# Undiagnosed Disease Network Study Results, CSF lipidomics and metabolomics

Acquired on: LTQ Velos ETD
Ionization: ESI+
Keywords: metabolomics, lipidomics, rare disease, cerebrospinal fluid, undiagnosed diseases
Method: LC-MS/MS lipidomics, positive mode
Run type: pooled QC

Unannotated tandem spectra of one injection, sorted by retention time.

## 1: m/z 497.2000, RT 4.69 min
|Peak m/z|Rel. Int. %|
|---|---|
|113.000|3|
|165.031|11|
|166.034|3|
|167.035|3|
|181.026|5|
|189.031|4|
|190.035|2|
|195.042|100|
|196.045|47|
|197.046|37|
|245.094|6|
|246.096|5|
|247.099|4|
|313.120|3|
|314.123|6|
|315.125|4|
|369.182|3|
|370.185|9|
|371.188|9|
|384.069|4|
|385.070|3|
|439.127|7|
|440.131|44|
|441.133|73|
|497.196|42|

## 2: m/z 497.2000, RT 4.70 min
|Peak m/z|Rel. Int. %|
|---|---|
|195.031|5|
|196.033|3|
|439.159|11|
|440.205|62|
|441.080|100|
|441.685|3|

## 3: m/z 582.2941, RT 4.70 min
|Peak m/z|Rel. Int. %|
|---|---|
|215.958|3|
|456.275|6|
|479.051|3|
|495.166|100|
|496.113|3|
|503.353|3|
|522.082|9|
|523.173|7|
|524.073|5|
|525.102|2|
|526.238|4|
|547.317|5|
|552.074|3|
|563.472|4|
|564.433|4|
|565.448|3|
|573.897|7|

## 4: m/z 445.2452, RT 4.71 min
|Peak m/z|Rel. Int. %|
|---|---|
|139.026|6|
|177.019|6|
|221.040|5|
|231.265|5|
|287.240|6|
|295.152|8|
|304.072|6|
|315.084|8|
|319.263|23|
|333.178|27|
|341.066|11|
|349.214|5|
|357.138|5|
|361.052|6|
|363.009|11|
|385.199|27|
|387.230|9|
|388.294|7|
|389.011|6|
|399.233|7|
|404.384|9|
|410.186|6|
|413.126|14|
|427.106|45|
|428.474|60|
|429.138|100|
|430.000|10|
|431.334|4|

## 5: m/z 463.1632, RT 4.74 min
|Peak m/z|Rel. Int. %|
|---|---|
|147.124|3|
|189.134|11|
|245.103|9|
|253.059|14|
|257.117|4|
|274.965|78|
|276.035|3|
|313.195|3|
|351.027|37|
|407.075|100|

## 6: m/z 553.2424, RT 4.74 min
|Peak m/z|Rel. Int. %|
|---|---|
|253.022|38|
|427.263|21|
|485.360|2|
|495.152|100|
|496.498|10|
|497.118|60|
|498.236|2|
|515.301|2|
|535.270|2|
|543.926|3|

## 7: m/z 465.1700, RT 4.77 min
|Peak m/z|Rel. Int. %|
|---|---|
|147.117|13|
|148.120|14|
|163.015|4|
|189.031|5|
|245.094|5|
|246.097|6|
|275.008|76|
|276.011|37|
|277.012|9|
|351.039|5|
|352.043|8|
|407.102|3|
|408.105|15|
|465.170|100|

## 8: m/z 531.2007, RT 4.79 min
|Peak m/z|Rel. Int. %|
|---|---|
|245.110|6|
|285.258|6|
|308.862|8|
|361.196|6|
|385.254|6|
|386.276|6|
|387.358|10|
|389.085|12|
|405.264|10|
|415.226|9|
|432.801|6|
|441.210|18|
|446.058|8|
|463.226|17|
|468.171|11|
|471.082|100|
|473.213|31|
|475.100|8|
|487.200|9|
|495.174|18|
|499.289|36|
|501.219|7|
|503.043|24|
|512.735|14|
|513.394|55|
|514.247|21|
|518.015|7|
|522.560|32|

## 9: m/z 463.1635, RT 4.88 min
|Peak m/z|Rel. Int. %|
|---|---|
|179.087|4|
|188.986|2|
|245.070|3|
|253.051|4|
|274.948|25|
|351.025|13|
|407.060|100|
|408.118|2|
|454.894|3|

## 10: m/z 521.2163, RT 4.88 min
|Peak m/z|Rel. Int. %|
|---|---|
|123.128|8|
|161.090|7|
|211.240|21|
|219.266|22|
|231.033|23|
|280.925|12|
|303.197|28|
|315.048|8|
|347.390|9|
|352.986|15|
|357.182|14|
|365.089|16|
|421.872|19|
|453.948|42|
|455.749|14|
|457.690|13|
|459.137|34|
|461.437|37|
|462.352|56|
|463.241|100|
|476.168|20|
|484.946|8|
|486.251|20|
|489.395|10|
|502.798|44|
|503.520|9|
|504.445|37|
|512.334|17|

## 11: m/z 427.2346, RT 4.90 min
|Peak m/z|Rel. Int. %|
|---|---|
|111.053|6|
|129.148|7|
|151.050|6|
|158.003|5|
|185.126|66|
|193.123|5|
|203.086|30|
|217.063|5|
|238.852|9|
|249.003|5|
|269.173|36|
|282.339|9|
|287.227|22|
|297.131|23|
|315.322|100|
|320.884|15|
|333.772|5|
|341.923|4|
|344.983|9|
|367.137|21|
|369.033|27|
|381.230|10|
|383.436|8|
|386.078|13|
|391.267|6|
|397.172|6|
|409.134|37|
|410.290|61|

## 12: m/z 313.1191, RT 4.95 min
|Peak m/z|Rel. Int. %|
|---|---|
|83.060|62|
|123.144|3|
|174.999|22|
|227.069|7|
|231.075|3|
|239.280|4|
|253.179|7|
|257.102|100|
|267.281|2|
|271.307|2|
|277.265|3|
|281.077|6|
|285.291|2|
|294.239|3|
|295.253|19|

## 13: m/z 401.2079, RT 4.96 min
|Peak m/z|Rel. Int. %|
|---|---|
|188.999|30|
|241.049|6|
|245.069|100|
|301.109|5|
|345.111|6|

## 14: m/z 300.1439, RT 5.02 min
|Peak m/z|Rel. Int. %|
|---|---|
|169.104|7|
|172.225|5|
|185.128|9|
|187.120|5|
|198.165|11|
|210.257|8|
|212.120|10|
|216.068|6|
|225.120|8|
|226.165|7|
|237.806|8|
|240.193|10|
|240.995|20|
|242.050|13|
|243.090|9|
|244.160|95|
|253.195|8|
|254.231|19|
|255.191|5|
|257.187|19|
|258.071|25|
|258.961|8|
|264.060|5|
|268.236|11|
|272.131|15|
|273.058|4|
|282.188|100|
|283.112|90|

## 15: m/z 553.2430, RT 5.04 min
|Peak m/z|Rel. Int. %|
|---|---|
|427.290|3|
|453.882|2|
|467.538|2|
|478.100|3|
|485.096|2|
|493.105|14|
|494.192|5|
|495.174|100|
|496.162|2|
|497.187|3|
|509.120|5|
|510.476|5|
|517.138|4|
|534.389|3|
|535.247|13|
|536.131|4|
|544.031|10|

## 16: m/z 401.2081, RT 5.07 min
|Peak m/z|Rel. Int. %|
|---|---|
|189.000|27|
|241.101|6|
|245.080|100|
|301.134|4|
|345.198|5|

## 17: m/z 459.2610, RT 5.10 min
|Peak m/z|Rel. Int. %|
|---|---|
|131.079|8|
|301.234|24|
|343.162|11|
|355.006|11|
|359.013|8|
|361.138|15|
|371.367|9|
|374.992|7|
|380.043|10|
|387.168|16|
|396.372|13|
|397.302|11|
|399.097|45|
|400.281|18|
|401.216|36|
|403.208|32|
|405.311|8|
|409.400|12|
|415.222|100|
|416.182|9|
|417.387|16|
|423.223|12|
|424.206|13|
|427.333|31|
|431.320|8|
|441.253|74|
|442.397|60|
|450.714|48|

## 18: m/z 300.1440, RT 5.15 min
|Peak m/z|Rel. Int. %|
|---|---|
|90.059|50|
|111.122|3|
|162.200|5|
|168.027|5|
|199.031|5|
|200.156|5|
|213.040|6|
|214.881|14|
|222.024|3|
|230.148|7|
|239.249|8|
|240.280|28|
|241.028|7|
|242.016|16|
|244.125|100|
|254.057|26|
|257.112|15|
|258.199|15|
|259.071|4|
|263.180|4|
|265.169|9|
|268.021|7|
|268.917|3|
|271.284|4|
|272.065|5|
|282.172|76|
|283.237|55|
|298.079|3|

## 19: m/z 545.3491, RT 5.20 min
|Peak m/z|Rel. Int. %|
|---|---|
|245.059|38|
|278.204|11|
|314.948|9|
|344.010|7|
|357.230|13|
|399.213|6|
|415.129|10|
|417.500|7|
|419.211|57|
|429.296|8|
|460.122|8|
|466.536|7|
|478.545|12|
|482.382|7|
|485.133|68|
|486.518|19|
|487.297|24|
|489.132|28|
|501.108|20|
|507.280|7|
|509.049|11|
|513.371|16|
|517.390|9|
|526.635|14|
|527.345|56|
|528.329|16|
|536.218|100|
|536.955|19|

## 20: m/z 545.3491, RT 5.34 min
|Peak m/z|Rel. Int. %|
|---|---|
|245.101|57|
|322.345|3|
|366.109|3|
|388.308|3|
|403.288|3|
|419.303|100|
|426.998|3|
|444.869|4|
|460.236|6|
|460.923|5|
|463.146|3|
|478.143|17|
|485.201|12|
|486.028|7|
|487.381|5|
|489.166|24|
|495.935|4|
|502.382|4|
|508.214|4|
|509.366|10|
|510.365|5|
|511.453|4|
|514.147|3|
|527.362|8|
|528.189|5|
|536.393|7|
|536.993|5|
|539.317|3|

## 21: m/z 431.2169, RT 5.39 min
|Peak m/z|Rel. Int. %|
|---|---|
|245.103|50|
|301.129|35|
|313.139|7|
|375.144|100|
|375.760|3|
|413.264|3|

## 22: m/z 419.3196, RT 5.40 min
|Peak m/z|Rel. Int. %|
|---|---|
|133.084|4|
|134.090|4|
|149.079|2|
|150.085|2|
|162.111|22|
|163.117|46|
|190.083|6|
|190.106|2|
|191.090|88|
|191.111|3|
|192.096|100|
|208.116|3|
|209.122|66|
|372.309|4|
|373.315|8|

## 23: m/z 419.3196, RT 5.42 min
|Peak m/z|Rel. Int. %|
|---|---|
|162.119|2|
|163.087|6|
|191.101|15|
|192.083|12|
|208.219|11|
|209.112|100|
|372.282|7|
|373.304|11|
|400.297|18|
|401.265|28|
|410.810|12|

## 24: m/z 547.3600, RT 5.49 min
|Peak m/z|Rel. Int. %|
|---|---|
|130.063|3|
|147.001|3|
|237.286|12|
|293.231|4|
|311.218|4|
|387.271|3|
|431.091|5|
|445.324|3|
|446.151|4|
|458.199|6|
|459.306|5|
|465.250|8|
|486.552|10|
|487.211|52|
|488.149|22|
|489.144|14|
|491.276|3|
|503.169|4|
|504.214|4|
|509.001|5|
|510.896|9|
|512.242|4|
|515.338|6|
|521.211|3|
|528.691|19|
|529.348|67|
|530.324|100|
|538.506|15|

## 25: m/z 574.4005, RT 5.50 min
|Peak m/z|Rel. Int. %|
|---|---|
|109.881|11|
|127.009|10|
|133.086|21|
|149.097|12|
|184.073|25|
|203.040|11|
|233.868|10|
|273.079|10|
|284.239|11|
|291.829|13|
|318.332|12|
|396.311|10|
|401.015|13|
|472.239|14|
|516.233|100|

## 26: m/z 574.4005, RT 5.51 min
|Peak m/z|Rel. Int. %|
|---|---|
|287.275|7|
|339.158|7|
|389.132|7|
|417.220|9|
|432.002|11|
|448.250|7|
|481.579|8|
|486.471|8|
|487.385|8|
|488.314|14|
|489.134|16|
|490.205|7|
|502.214|6|
|507.604|8|
|514.181|6|
|515.307|15|
|516.206|53|
|517.086|22|
|528.748|7|
|530.323|6|
|532.992|14|
|539.497|9|
|542.400|8|
|555.692|12|
|556.632|55|
|557.334|100|
|558.214|6|
|565.162|19|

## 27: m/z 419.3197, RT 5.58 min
|Peak m/z|Rel. Int. %|
|---|---|
|133.084|4|
|134.090|4|
|150.085|3|
|162.111|22|
|163.117|46|
|190.083|6|
|191.090|88|
|191.111|3|
|192.096|100|
|208.116|3|
|209.122|65|
|372.309|4|
|373.315|8|

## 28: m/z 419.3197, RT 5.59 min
|Peak m/z|Rel. Int. %|
|---|---|
|162.151|3|
|163.151|5|
|190.107|2|
|191.135|15|
|192.110|14|
|208.239|13|
|209.120|100|
|372.331|7|
|373.312|10|
|400.344|18|
|401.314|26|

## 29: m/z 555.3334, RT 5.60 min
|Peak m/z|Rel. Int. %|
|---|---|
|293.256|5|
|386.266|5|
|429.264|7|
|441.344|5|
|457.217|9|
|467.056|5|
|470.369|5|
|473.215|8|
|483.169|6|
|487.278|17|
|488.166|5|
|493.353|14|
|495.167|25|
|496.310|7|
|497.235|22|
|499.326|6|
|510.533|7|
|511.412|5|
|518.980|16|
|523.352|5|
|525.267|8|
|528.605|5|
|531.196|6|
|536.429|10|
|537.265|47|
|538.397|18|
|546.720|11|
|555.328|100|

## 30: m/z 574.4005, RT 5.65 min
|Peak m/z|Rel. Int. %|
|---|---|
|92.866|40|
|165.188|46|
|277.221|45|
|375.993|54|
|453.857|50|
|477.562|46|
|499.148|44|
|516.234|100|
|533.116|44|
|561.753|39|
|563.229|42|
